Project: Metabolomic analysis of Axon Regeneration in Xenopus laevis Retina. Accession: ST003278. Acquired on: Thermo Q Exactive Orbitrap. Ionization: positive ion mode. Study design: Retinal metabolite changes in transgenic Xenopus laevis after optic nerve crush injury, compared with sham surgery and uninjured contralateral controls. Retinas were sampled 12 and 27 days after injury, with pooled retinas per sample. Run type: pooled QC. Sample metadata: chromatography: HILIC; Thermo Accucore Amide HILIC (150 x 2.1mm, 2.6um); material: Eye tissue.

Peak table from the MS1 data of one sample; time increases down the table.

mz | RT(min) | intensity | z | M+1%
543.2455 | 2.34 | 6.4e4 | - | -
228.2311 | 2.34 | 5.9e4 | - | -
330.3136 | 2.34 | 5.9e4 | - | -
150.1270 | 2.34 | 5.8e4 | - | -
349.1606 | 2.34 | 5.8e4 | - | -
340.3193 | 2.34 | 5.8e4 | - | -
229.2707 | 2.34 | 5.7e4 | - | -
148.0961 | 2.34 | 5.5e4 | - | -
193.1804 | 2.34 | 5.4e4 | - | -
166.0716 | 2.34 | 5.4e4 | - | -
302.2828 | 2.34 | 5.0e4 | - | -
571.2977 | 2.34 | 4.9e4 | - | -
155.1535 | 2.34 | 4.9e4 | - | -
313.1970 | 2.34 | 4.9e4 | - | -
213.2315 | 2.34 | 4.7e4 | - | -
172.1688 | 2.34 | 4.6e4 | - | -
144.1376 | 2.34 | 3.9e4 | - | -
99.0553 | 2.34 | 3.8e4 | - | -
134.0957 | 2.34 | 3.7e4 | - | -
162.1269 | 2.34 | 3.6e4 | - | -
174.1844 | 2.34 | 3.3e4 | - | -
763.3755 | 2.34 | 3.3e4 | - | -
372.2416 | 2.43 | 1.5e5 | 1 | 23
362.2461 | 2.43 | 1.0e5 | 1 | 26
87.0919 | 2.43 | 8.3e4 | - | -
358.2260 | 2.43 | 6.7e4 | - | -
461.3127 | 2.43 | 5.3e4 | - | -
311.2242 | 2.43 | 4.3e4 | - | -
548.3617 | 2.43 | 3.9e4 | - | -
550.3486 | 2.43 | 3.9e4 | - | -
560.4130 | 2.43 | 3.0e4 | - | -
352.1807 | 2.49 | 3.5e5 | - | -
338.2422 | 2.49 | 2.0e5 | - | -
336.2356 | 2.49 | 1.0e5 | - | -
308.2417 | 2.49 | 9.7e4 | - | -
132.0028 | 2.49 | 9.6e4 | - | -
146.0182 | 2.49 | 6.6e4 | - | -
354.4076 | 2.49 | 6.5e4 | 1 | 26
172.9790 | 2.49 | 3.8e4 | - | -
121.9741 | 2.49 | 3.4e4 | - | -
79.9900 | 2.51 | 3.2e5 | - | -
87.1000 | 2.51 | 2.5e5 | - | -
298.3453 | 2.51 | 2.2e5 | 1 | 22
69.0452 | 2.51 | 2.0e5 | - | -
312.3609 | 2.51 | 1.8e5 | - | -
340.3921 | 2.51 | 1.7e5 | 1 | 21
270.3142 | 2.51 | 1.5e5 | - | -
103.0947 | 2.51 | 1.5e5 | - | -
97.0761 | 2.51 | 1.3e5 | - | -
284.3215 | 2.51 | 1.2e5 | - | -
330.1983 | 2.51 | 1.1e5 | 1 | 17
300.2882 | 2.51 | 1.0e5 | 1 | 22
374.2606 | 2.51 | 9.7e4 | 1 | 21
347.3121 | 2.51 | 8.6e4 | - | -
101.1074 | 2.51 | 8.5e4 | - | -
173.0777 | 2.51 | 7.6e4 | - | -
284.3403 | 2.51 | 6.8e4 | - | -
94.0653 | 2.51 | 6.2e4 | - | -
360.2362 | 2.51 | 6.1e4 | - | -
368.3504 | 2.51 | 6.1e4 | - | -
285.3267 | 2.51 | 6.0e4 | - | -
90.0915 | 2.51 | 5.7e4 | - | -
641.3630 | 2.51 | 5.1e4 | - | -
108.0807 | 2.51 | 5.1e4 | - | -
359.2206 | 2.51 | 5.1e4 | - | -
553.3108 | 2.51 | 5.0e4 | - | -
340.3194 | 2.51 | 4.8e4 | - | -
330.3139 | 2.51 | 4.1e4 | - | -
167.0920 | 2.51 | 3.7e4 | - | -
685.3892 | 2.51 | 3.5e4 | - | -
75.0938 | 2.51 | 3.1e4 | - | -
118.1224 | 2.54 | 2.4e5 | - | -
133.0755 | 2.54 | 2.2e5 | - | -
203.1745 | 2.54 | 1.3e5 | - | -
116.1068 | 2.54 | 1.2e5 | - | -
153.1380 | 2.54 | 7.4e4 | - | -
393.1865 | 2.54 | 5.7e4 | - | -
169.1594 | 2.54 | 3.6e4 | - | -
232.2049 | 2.54 | 3.6e4 | - | -
180.0582 | 2.56 | 3.5e5 | - | -
239.1477 | 2.56 | 3.3e5 | 1 | 11
282.3143 | 2.56 | 3.1e5 | 1 | 19
132.1014 | 2.56 | 2.0e5 | - | -
155.1438 | 2.56 | 1.9e5 | - | -
198.0968 | 2.56 | 1.8e5 | - | -
284.3380 | 2.56 | 1.6e5 | 1 | 20
273.1659 | 2.56 | 1.5e5 | - | -
251.1841 | 2.56 | 1.5e5 | - | -
283.1737 | 2.56 | 1.5e5 | - | -
321.1294 | 2.56 | 1.4e5 | - | -
327.1994 | 2.56 | 1.3e5 | - | -
277.1036 | 2.56 | 1.3e5 | - | -
144.9815 | 2.56 | 1.2e5 | - | -
160.1325 | 2.56 | 1.0e5 | - | -
233.0775 | 2.56 | 9.8e4 | - | -
291.2148 | 2.56 | 7.1e4 | - | -
173.1066 | 2.56 | 6.1e4 | - | -
190.0853 | 2.56 | 5.9e4 | - | -
277.0764 | 2.56 | 5.6e4 | - | -
174.1481 | 2.56 | 5.3e4 | - | -
188.1636 | 2.56 | 5.2e4 | - | -
285.3413 | 2.56 | 3.1e4 | - | -
303.1189 | 2.60 | 1.4e5 | - | -
90.9768 | 2.60 | 1.2e5 | - | -
104.9922 | 2.60 | 1.0e5 | - | -
218.1894 | 2.60 | 8.9e4 | - | -
220.2050 | 2.60 | 7.9e4 | - | -
158.1533 | 2.60 | 6.6e4 | - | -
215.1244 | 2.60 | 6.5e4 | - | -
206.1894 | 2.60 | 5.5e4 | - | -
129.1382 | 2.60 | 4.6e4 | - | -
150.1271 | 2.60 | 4.6e4 | - | -
80.9481 | 2.60 | 4.0e4 | - | -
254.1890 | 2.60 | 3.7e4 | - | -
104.1097 | 2.60 | 3.0e4 | - | -
310.2210 | 2.62 | 3.1e5 | - | -
119.1176 | 2.64 | 1.1e5 | - | -
137.0425 | 2.64 | 5.1e4 | - | -
233.1736 | 2.64 | 4.8e4 | - | -
287.1450 | 2.64 | 3.2e4 | - | -
210.1341 | 2.66 | 7.3e4 | - | -
87.0919 | 2.68 | 2.7e5 | - | -
84.0640 | 2.68 | 1.7e5 | - | -
460.2670 | 2.68 | 1.5e5 | 1 | 31
268.2106 | 2.68 | 1.0e5 | - | -
132.0028 | 2.68 | 9.2e4 | - | -
432.2362 | 2.68 | 7.0e4 | - | -
349.1606 | 2.68 | 3.6e4 | - | -
378.2409 | 2.68 | 3.2e4 | - | -
609.3860 | 2.68 | 3.1e4 | - | -
104.9922 | 2.73 | 5.1e4 | - | -
200.2000 | 2.73 | 3.4e4 | - | -
509.2849 | 2.73 | 3.4e4 | - | -
124.0866 | 2.76 | 4.2e5 | - | -
299.3123 | 2.76 | 4.1e5 | 1 | 11
288.2883 | 2.76 | 3.7e5 | 1 | 18
236.1495 | 2.76 | 3.6e5 | - | -
118.0860 | 2.76 | 3.2e5 | - | -
299.3044 | 2.76 | 2.9e5 | 1 | 19
271.2731 | 2.76 | 2.7e5 | 1 | 21
138.0423 | 2.76 | 2.6e5 | - | -
313.3197 | 2.76 | 2.5e5 | 1 | 16
258.2779 | 2.76 | 2.3e5 | 1 | 16
318.2777 | 2.76 | 2.2e5 | 1 | 21
284.2056 | 2.76 | 2.2e5 | - | -
273.0830 | 2.76 | 2.2e5 | - | -
285.2888 | 2.76 | 2.1e5 | 1 | 22
388.2398 | 2.76 | 2.0e5 | 1 | 25
284.3381 | 2.76 | 2.0e5 | - | -
200.0534 | 2.76 | 2.0e5 | - | -
208.1170 | 2.76 | 1.7e5 | - | -
195.0981 | 2.76 | 1.7e5 | - | -
250.2001 | 2.76 | 1.7e5 | - | -
210.1342 | 2.76 | 1.7e5 | - | -
599.3872 | 2.76 | 1.6e5 | - | -
222.1690 | 2.76 | 1.6e5 | - | -
316.3196 | 2.76 | 1.5e5 | - | -
319.2940 | 2.76 | 1.5e5 | - | -
144.9816 | 2.76 | 1.5e5 | - | -
414.3346 | 2.76 | 1.4e5 | 1 | 32
270.2779 | 2.76 | 1.4e5 | - | -
111.0552 | 2.76 | 1.3e5 | - | -
342.3350 | 2.76 | 1.3e5 | - | -
195.1484 | 2.76 | 1.3e5 | - | -
101.1155 | 2.76 | 1.3e5 | - | -
312.2882 | 2.76 | 1.3e5 | - | -
137.0482 | 2.76 | 1.2e5 | - | -
241.1688 | 2.76 | 1.2e5 | - | -
193.1328 | 2.76 | 1.1e5 | - | -
155.1172 | 2.76 | 1.1e5 | - | -
127.1226 | 2.76 | 1.1e5 | - | -
325.1531 | 2.76 | 9.8e4 | - | -
200.2364 | 2.76 | 9.3e4 | - | -
252.1430 | 2.76 | 9.0e4 | - | -
153.1380 | 2.76 | 8.7e4 | - | -
226.1580 | 2.76 | 8.3e4 | - | -
284.3404 | 2.76 | 8.1e4 | - | -
314.3401 | 2.76 | 8.1e4 | - | -
148.0962 | 2.76 | 7.6e4 | - | -
272.2934 | 2.76 | 7.6e4 | - | -
90.9768 | 2.76 | 6.8e4 | - | -
146.0182 | 2.76 | 6.8e4 | - | -
214.2519 | 2.76 | 6.8e4 | - | -
244.2625 | 2.76 | 6.6e4 | - | -
202.1793 | 2.76 | 6.5e4 | - | -
334.2855 | 2.76 | 6.2e4 | - | -
229.2709 | 2.76 | 6.2e4 | - | -
296.2932 | 2.76 | 6.0e4 | - | -
146.9797 | 2.76 | 5.8e4 | - | -
233.1737 | 2.76 | 5.7e4 | - | -
131.1619 | 2.76 | 5.5e4 | - | -
351.1993 | 2.76 | 5.5e4 | - | -
183.1000 | 2.76 | 5.5e4 | - | -
313.3641 | 2.76 | 5.4e4 | - | -
340.2563 | 2.76 | 5.2e4 | - | -
278.0660 | 2.76 | 5.2e4 | - | -
122.0961 | 2.76 | 5.1e4 | - | -
156.0414 | 2.76 | 5.0e4 | - | -
840.5409 | 2.76 | 5.0e4 | - | -
140.0676 | 2.76 | 4.9e4 | - | -
